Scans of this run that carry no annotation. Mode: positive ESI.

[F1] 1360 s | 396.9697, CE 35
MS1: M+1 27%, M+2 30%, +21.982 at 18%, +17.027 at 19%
{"mz": [66.9268,132.1596,192.9899,211.0002,216.0057,232.2241,274.9594,323.2390,326.8868,366.4138,370.8998],
 "int": [28.66,23.54,100.00,54.93,88.04,31.13,31.71,25.10,27.37,28.49,34.96]}

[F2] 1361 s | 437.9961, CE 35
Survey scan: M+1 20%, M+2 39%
{"mz": [63.0332,76.9137,91.0697,115.8575,216.0739,216.0874,274.9592,403.0958],
 "int": [14.16,12.72,16.05,12.79,47.90,41.92,100.00,11.08]}

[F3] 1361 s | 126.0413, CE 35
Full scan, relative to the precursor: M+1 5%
{"mz": [77.0259,84.9604,85.0515,100.0247,101.0254,102.0222,103.0256,118.0354,119.0357,120.0145,120.0328,121.0151,121.0361],
 "int": [10.14,12.13,28.46,9.53,75.85,87.09,63.37,11.31,52.55,12.22,55.47,100.00,55.07]}

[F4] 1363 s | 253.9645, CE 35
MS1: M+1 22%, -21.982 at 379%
{"mz": [75.8802,115.8399,212.9383,230.9486,248.9467,253.9640],
 "int": [4.22,4.12,97.51,100.00,58.94,12.01]}

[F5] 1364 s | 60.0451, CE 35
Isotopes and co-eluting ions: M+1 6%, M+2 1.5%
{"mz": [60.0451,60.0815],
 "int": [100.00,0.58]}

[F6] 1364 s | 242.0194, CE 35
{"mz": [194.9867,195.9878,212.9980,213.9887,213.9982,216.9679,218.0031,218.9562,218.9665,219.0038,225.8068,236.9476,236.9674,237.0152],
 "int": [18.16,100.00,15.53,16.27,93.60,5.59,8.33,5.28,34.28,41.19,5.67,7.90,10.00,40.48]}

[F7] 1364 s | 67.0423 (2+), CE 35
{"mz": [54.8965,57.5028,62.0841,64.5440,64.8535,67.0424,68.6383,70.0731,74.7267,82.2238,82.9754,89.0361,123.7122],
 "int": [54.14,82.13,51.50,67.45,54.92,100.00,62.79,51.04,63.54,56.72,56.98,63.89,67.51]}

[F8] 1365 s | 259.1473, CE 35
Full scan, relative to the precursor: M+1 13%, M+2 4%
{"mz": [191.9572,194.9778,209.9680,212.9762,212.9886,219.8907,230.9325,230.9990,235.9710,235.9922,236.0047,253.9673,253.9803,254.0157],
 "int": [13.95,16.63,33.15,80.91,100.00,37.30,16.81,26.10,16.85,90.72,61.57,15.17,29.64,14.48]}

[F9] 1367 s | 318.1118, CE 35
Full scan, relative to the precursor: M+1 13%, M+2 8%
{"mz": [201.0066,219.0172,230.0332,248.0437,254.0331,268.0488,270.0645,272.0437,272.0800,288.0754,290.0905,295.0961,313.1066,318.1120],
 "int": [6.01,9.38,14.09,43.04,25.29,9.04,18.29,14.51,16.13,13.88,70.31,71.88,100.00,11.02]}

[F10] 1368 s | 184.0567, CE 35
{"mz": [117.0512,118.0352,135.0616,136.0457,136.9964,137.9974,143.0302,155.0070,156.0078,161.0134,161.0408,161.0589,179.0240,179.0515],
 "int": [38.01,26.03,31.59,23.84,30.57,87.30,16.32,42.46,100.00,29.20,61.57,13.11,54.25,26.51]}

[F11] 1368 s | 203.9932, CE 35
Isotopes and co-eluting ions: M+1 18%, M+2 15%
{"mz": [136.9874,154.9980,160.0034,173.0085,178.0140,180.9085,180.9770,180.9914,194.0728,196.0240,198.9195,198.9878,199.0014],
 "int": [6.46,100.00,4.65,30.64,68.75,7.87,5.21,5.00,2.30,2.41,4.86,6.92,3.70]}

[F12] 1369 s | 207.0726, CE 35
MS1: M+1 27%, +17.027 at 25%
{"mz": [74.0318,100.0247,118.0352,143.0301,161.0406,180.9601,189.0217,198.9707],
 "int": [12.32,28.96,18.42,100.00,21.19,14.00,16.91,25.37]}

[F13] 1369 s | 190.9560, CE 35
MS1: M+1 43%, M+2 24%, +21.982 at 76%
{"mz": [66.0601,77.0981,167.1285,190.9563],
 "int": [2.59,3.30,2.98,100.00]}

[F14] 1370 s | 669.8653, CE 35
{"mz": [57.0511,164.0646,197.8304,218.0192,315.9279,331.2160,338.9216,353.9225,440.6736,441.9022,543.9176,567.4543,580.5187,611.2653],
 "int": [28.03,28.52,32.62,100.00,36.84,34.69,60.79,31.69,30.86,38.35,31.27,36.91,30.40,34.55]}

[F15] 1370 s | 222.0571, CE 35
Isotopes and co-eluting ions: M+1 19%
{"mz": [58.0659,83.0087,119.0490,134.9985,153.0095,158.0148,175.9921,176.0254,178.0140,178.1227,194.0361,196.0245,198.9710,199.0412],
 "int": [2.35,2.31,3.15,2.93,2.55,6.69,4.54,100.00,2.55,3.23,9.49,2.32,5.42,24.46]}

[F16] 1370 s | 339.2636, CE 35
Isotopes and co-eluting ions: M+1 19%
{"mz": [72.8958,161.0963,215.0859,215.0985,234.1852,248.2580,248.9476,266.9573,267.9562,276.1961,282.9343,286.9062,304.9167,312.9048],
 "int": [13.82,15.49,24.91,100.00,21.53,14.81,12.71,53.52,16.37,61.33,17.66,16.52,23.32,20.35]}

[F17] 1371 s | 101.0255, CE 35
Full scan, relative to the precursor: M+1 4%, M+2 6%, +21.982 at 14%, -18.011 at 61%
{"mz": [59.0611,59.9617,74.9830,75.8731,101.0256],
 "int": [100.00,39.96,23.95,24.95,84.04]}

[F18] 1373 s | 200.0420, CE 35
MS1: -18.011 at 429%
{"mz": [132.9656,134.9988,135.9998,150.9765,152.9741,153.0095,154.0102,159.0157,168.9868,176.0252,176.9803,177.0263,194.9868,200.0422],
 "int": [8.62,8.78,45.58,31.91,8.59,15.45,48.97,53.22,8.47,11.19,11.42,100.00,50.20,9.55]}

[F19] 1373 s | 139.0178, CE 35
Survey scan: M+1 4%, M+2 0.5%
{"mz": [56.9656,61.9319,75.8837,86.0051,97.9920,116.0023,134.0127],
 "int": [100.00,11.37,10.83,11.76,29.17,32.32,38.53]}

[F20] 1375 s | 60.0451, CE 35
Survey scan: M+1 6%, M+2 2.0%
{"mz": [60.0451,60.0815],
 "int": [100.00,0.59]}

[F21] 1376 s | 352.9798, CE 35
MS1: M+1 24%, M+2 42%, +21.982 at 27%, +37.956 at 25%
{"mz": [57.9071,66.9927,113.9305,192.9896,211.0005,216.0055,217.1862,217.1989,234.0159,239.0218,263.7036,272.0561,277.9430,315.2971],
 "int": [9.61,10.60,10.93,100.00,75.68,61.57,23.49,33.59,51.37,19.48,11.94,11.70,12.08,10.66]}

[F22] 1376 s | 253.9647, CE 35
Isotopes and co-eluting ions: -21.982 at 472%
{"mz": [57.0333,68.1002,103.8977,114.0142,130.8963,148.8597,162.1334,188.0389,212.9384,230.9488,248.9467,253.9647],
 "int": [4.10,4.04,4.56,4.26,4.23,4.68,4.31,4.68,82.57,100.00,66.02,7.95]}

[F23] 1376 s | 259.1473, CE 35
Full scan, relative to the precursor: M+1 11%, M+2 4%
{"mz": [191.9574,194.9786,209.9682,212.9632,212.9765,212.9889,230.9435,230.9994,235.9707,235.9923,236.0049,253.9676,253.9798,254.0151],
 "int": [14.06,16.32,22.34,11.44,53.96,100.00,11.18,15.15,10.29,48.51,50.98,15.41,27.59,15.21]}

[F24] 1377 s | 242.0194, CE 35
{"mz": [193.9902,194.9870,195.9878,212.0009,212.9977,213.9891,213.9986,216.8470,216.8596,218.9666,219.0039,236.9472,236.9679,237.0148],
 "int": [7.10,26.22,100.00,7.71,16.32,12.94,82.91,7.89,13.55,33.91,45.95,11.63,10.34,29.98]}

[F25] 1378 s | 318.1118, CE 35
{"mz": [201.0067,219.0170,230.0331,248.0437,254.0332,268.0496,270.0645,272.0437,272.0798,288.0748,290.0905,295.0960,313.1063,318.1114],
 "int": [7.99,11.79,14.07,47.34,26.86,8.10,17.49,15.44,18.58,18.24,72.36,74.56,100.00,10.84]}

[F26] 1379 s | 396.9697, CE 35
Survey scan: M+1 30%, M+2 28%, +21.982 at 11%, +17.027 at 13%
{"mz": [142.0988,192.9895,211.0001,216.0056,219.8954,234.0164,236.7522,239.0216,250.8472,275.1325,370.8981,372.6548,373.1280,379.7791],
 "int": [23.60,86.52,76.17,100.00,65.53,86.72,25.63,33.52,24.02,23.19,32.18,23.73,23.82,26.90]}

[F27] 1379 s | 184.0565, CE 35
{"mz": [117.0512,118.0352,135.0615,136.0456,136.9964,137.9974,143.0301,143.0486,155.0069,156.0078,161.0134,161.0408,179.0239,179.0509],
 "int": [34.77,26.83,30.74,22.67,30.69,84.28,16.76,9.15,35.35,100.00,32.54,47.22,46.53,21.98]}

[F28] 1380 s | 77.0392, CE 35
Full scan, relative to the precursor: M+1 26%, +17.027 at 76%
{"mz": [50.0159,50.2041,51.0238,53.0394,55.3059,59.5412,69.6252,69.7115,72.7094,77.0393],
 "int": [14.77,14.04,85.06,14.47,12.22,12.08,11.69,15.23,11.34,100.00]}

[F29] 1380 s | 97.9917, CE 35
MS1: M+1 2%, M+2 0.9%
{"mz": [56.9656],
 "int": [100.00]}

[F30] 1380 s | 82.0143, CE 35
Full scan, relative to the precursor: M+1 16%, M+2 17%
{"mz": [58.9985,62.0245,71.0298,77.0089,80.0350,82.0143],
 "int": [3.05,2.94,100.00,4.11,22.03,5.86]}

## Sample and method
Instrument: Q Exactive
Study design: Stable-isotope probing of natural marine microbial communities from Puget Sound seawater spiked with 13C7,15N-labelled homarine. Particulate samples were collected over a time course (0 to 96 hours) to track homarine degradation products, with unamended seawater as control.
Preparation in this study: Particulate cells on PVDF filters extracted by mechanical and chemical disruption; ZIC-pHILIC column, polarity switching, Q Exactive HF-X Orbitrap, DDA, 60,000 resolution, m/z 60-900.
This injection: method: HILIC positive mode DDA; run type: pooled QC; chromatography: HILIC; SeQuant ZIC- pHILIC (150 x 2.1mm,5um)
Data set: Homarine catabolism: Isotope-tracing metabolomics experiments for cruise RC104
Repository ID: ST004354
